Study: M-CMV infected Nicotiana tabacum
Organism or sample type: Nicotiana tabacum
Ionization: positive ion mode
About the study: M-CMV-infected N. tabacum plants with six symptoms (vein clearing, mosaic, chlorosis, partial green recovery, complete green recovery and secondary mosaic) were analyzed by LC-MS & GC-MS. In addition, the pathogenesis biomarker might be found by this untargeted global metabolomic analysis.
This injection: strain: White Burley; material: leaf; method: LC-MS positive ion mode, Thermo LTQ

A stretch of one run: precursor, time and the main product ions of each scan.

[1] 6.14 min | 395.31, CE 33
152.93 Th / 100
263.93 Th / 4
264.92 Th / 29

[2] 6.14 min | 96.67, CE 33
95.87 Th / 100
96.87 Th / 30

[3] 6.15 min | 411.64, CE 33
213.34 Th / 16
256.29 Th / 14
285.14 Th / 20
330.45 Th / 17
332.66 Th / 25
340.20 Th / 16
344.35 Th / 15
353.94 Th / 40
354.59 Th / 58
364.85 Th / 18
367.29 Th / 22
368.43 Th / 17
369.23 Th / 21
378.66 Th / 22
379.46 Th / 19
380.47 Th / 44
382.11 Th / 15
383.17 Th / 36
384.22 Th / 19
392.44 Th / 19
393.48 Th / 63
394.44 Th / 54
395.28 Th / 100
396.31 Th / 60
397.36 Th / 89
398.31 Th / 89
409.41 Th / 37
411.40 Th / 62

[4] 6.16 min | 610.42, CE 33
221.05 Th / 4
261.13 Th / 7
267.24 Th / 14
281.07 Th / 8
284.95 Th / 9
313.39 Th / 57
314.35 Th / 9
335.39 Th / 20
336.38 Th / 12
337.51 Th / 25
355.12 Th / 100
356.22 Th / 6
371.07 Th / 4
573.61 Th / 17
574.55 Th / 24
575.63 Th / 28
591.45 Th / 38
592.48 Th / 46
593.60 Th / 11

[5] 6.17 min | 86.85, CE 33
85.97 Th / 5
86.87 Th / 100

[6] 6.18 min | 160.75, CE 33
127.97 Th / 9
128.94 Th / 100
143.00 Th / 9

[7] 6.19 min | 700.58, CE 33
357.39 Th / 7
429.33 Th / 14
681.55 Th / 6
682.80 Th / 14
683.41 Th / 100

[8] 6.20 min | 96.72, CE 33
95.02 Th / 8
96.89 Th / 100

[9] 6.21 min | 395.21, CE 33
152.94 Th / 100
264.17 Th / 5
264.83 Th / 27

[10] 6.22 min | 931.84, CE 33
491.38 Th / 7
653.53 Th / 100
654.56 Th / 29
681.56 Th / 47
682.64 Th / 15
769.63 Th / 8

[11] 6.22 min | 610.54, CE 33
263.34 Th / 8
313.33 Th / 100
331.34 Th / 4
337.34 Th / 62
355.13 Th / 5
575.65 Th / 69
592.61 Th / 5
593.62 Th / 22

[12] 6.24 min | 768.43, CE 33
337.38 Th / 7
571.69 Th / 27
589.66 Th / 100

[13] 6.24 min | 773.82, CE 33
493.52 Th / 100
494.50 Th / 17
495.52 Th / 28
496.60 Th / 7
519.49 Th / 33
520.53 Th / 10
521.49 Th / 38
522.61 Th / 8

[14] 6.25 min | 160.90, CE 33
128.89 Th / 100
142.96 Th / 5

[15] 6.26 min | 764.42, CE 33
233.20 Th / 6
307.18 Th / 10
325.34 Th / 25
369.46 Th / 9
387.58 Th / 8
405.40 Th / 20
423.30 Th / 39
585.58 Th / 4
711.52 Th / 8
728.79 Th / 14
729.55 Th / 100
747.83 Th / 8

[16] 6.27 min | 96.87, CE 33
69.03 Th / 1
96.84 Th / 100

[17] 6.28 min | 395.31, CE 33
152.97 Th / 100
264.86 Th / 26

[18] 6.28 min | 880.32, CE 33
287.03 Th / 12
500.53 Th / 15
578.55 Th / 30
579.70 Th / 81
594.22 Th / 12
597.52 Th / 11
598.38 Th / 13
599.69 Th / 13
601.00 Th / 28
601.73 Th / 100
602.57 Th / 21
603.68 Th / 51
605.63 Th / 30
607.55 Th / 94
618.72 Th / 19
619.73 Th / 11
622.40 Th / 14
793.63 Th / 15
833.79 Th / 13
834.69 Th / 14
843.69 Th / 35
844.74 Th / 18
855.67 Th / 11
856.46 Th / 13
859.71 Th / 13
860.70 Th / 40
861.57 Th / 55
862.63 Th / 16

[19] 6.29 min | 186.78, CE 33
88.03 Th / 6
123.16 Th / 4
151.07 Th / 7
153.89 Th / 21
155.03 Th / 38
168.01 Th / 16
169.00 Th / 100
169.97 Th / 14
173.03 Th / 5

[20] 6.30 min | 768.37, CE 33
311.36 Th / 9
335.38 Th / 15
571.65 Th / 28
577.64 Th / 10
578.71 Th / 9
589.65 Th / 100

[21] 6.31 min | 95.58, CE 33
94.80 Th / 54
95.90 Th / 100

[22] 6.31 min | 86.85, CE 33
85.98 Th / 7
87.01 Th / 100

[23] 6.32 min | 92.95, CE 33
60.82 Th / 7
74.95 Th / 1
90.95 Th / 3
92.96 Th / 100

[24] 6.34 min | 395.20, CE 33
152.96 Th / 100
264.38 Th / 7
264.98 Th / 24

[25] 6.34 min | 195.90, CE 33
163.82 Th / 100
181.80 Th / 4

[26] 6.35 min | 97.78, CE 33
54.88 Th / 1
68.95 Th / 2
97.86 Th / 100

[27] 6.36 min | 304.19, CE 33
199.11 Th / 20
286.14 Th / 16
286.87 Th / 100

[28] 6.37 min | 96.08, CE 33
94.95 Th / 91
95.88 Th / 100

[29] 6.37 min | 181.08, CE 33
132.96 Th / 60
134.04 Th / 100
134.93 Th / 20
148.95 Th / 28
162.15 Th / 7
162.95 Th / 26

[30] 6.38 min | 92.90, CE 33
61.00 Th / 1
63.92 Th / 1
71.90 Th / 1
74.84 Th / 1
92.97 Th / 100

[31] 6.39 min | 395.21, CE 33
152.97 Th / 100
264.28 Th / 5
264.98 Th / 25

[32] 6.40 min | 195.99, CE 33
163.81 Th / 100

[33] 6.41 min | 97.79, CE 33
68.90 Th / 2
69.90 Th / 1
97.88 Th / 100

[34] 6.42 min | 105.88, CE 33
59.01 Th / 2
59.90 Th / 3
73.01 Th / 3
76.83 Th / 2
86.83 Th / 3
87.92 Th / 9
88.82 Th / 3
106.00 Th / 100

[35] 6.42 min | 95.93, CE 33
94.93 Th / 100
95.94 Th / 91

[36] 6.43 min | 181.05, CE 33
133.01 Th / 62
134.01 Th / 100
134.95 Th / 20
149.00 Th / 13
162.16 Th / 7
163.04 Th / 32

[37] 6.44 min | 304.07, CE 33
199.10 Th / 18
286.84 Th / 100

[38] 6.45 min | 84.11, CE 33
83.93 Th / 100

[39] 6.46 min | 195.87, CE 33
163.97 Th / 100
181.67 Th / 4

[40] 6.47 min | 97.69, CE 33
54.89 Th / 2
68.82 Th / 2
97.93 Th / 100

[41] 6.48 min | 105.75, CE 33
59.98 Th / 2
72.91 Th / 6
73.88 Th / 1
76.94 Th / 3
87.01 Th / 5
88.05 Th / 12
89.04 Th / 4
105.92 Th / 100

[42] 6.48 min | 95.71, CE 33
94.89 Th / 100
95.88 Th / 91

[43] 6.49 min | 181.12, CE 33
132.94 Th / 57
134.02 Th / 100
134.96 Th / 28
149.10 Th / 8
162.10 Th / 7
162.94 Th / 23
164.04 Th / 4

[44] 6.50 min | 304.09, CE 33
199.08 Th / 22
286.28 Th / 23
286.99 Th / 100

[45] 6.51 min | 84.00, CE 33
82.87 Th / 3
83.87 Th / 100

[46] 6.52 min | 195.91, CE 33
163.90 Th / 100
181.62 Th / 5

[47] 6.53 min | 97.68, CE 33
55.02 Th / 1
68.84 Th / 2
97.85 Th / 100

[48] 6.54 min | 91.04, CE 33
72.02 Th / 3
90.90 Th / 100

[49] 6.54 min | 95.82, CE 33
66.96 Th / 1
95.90 Th / 100

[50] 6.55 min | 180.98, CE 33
132.99 Th / 62
133.94 Th / 100
135.00 Th / 20
149.03 Th / 9
163.04 Th / 25

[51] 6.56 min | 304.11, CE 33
199.07 Th / 17
286.84 Th / 100
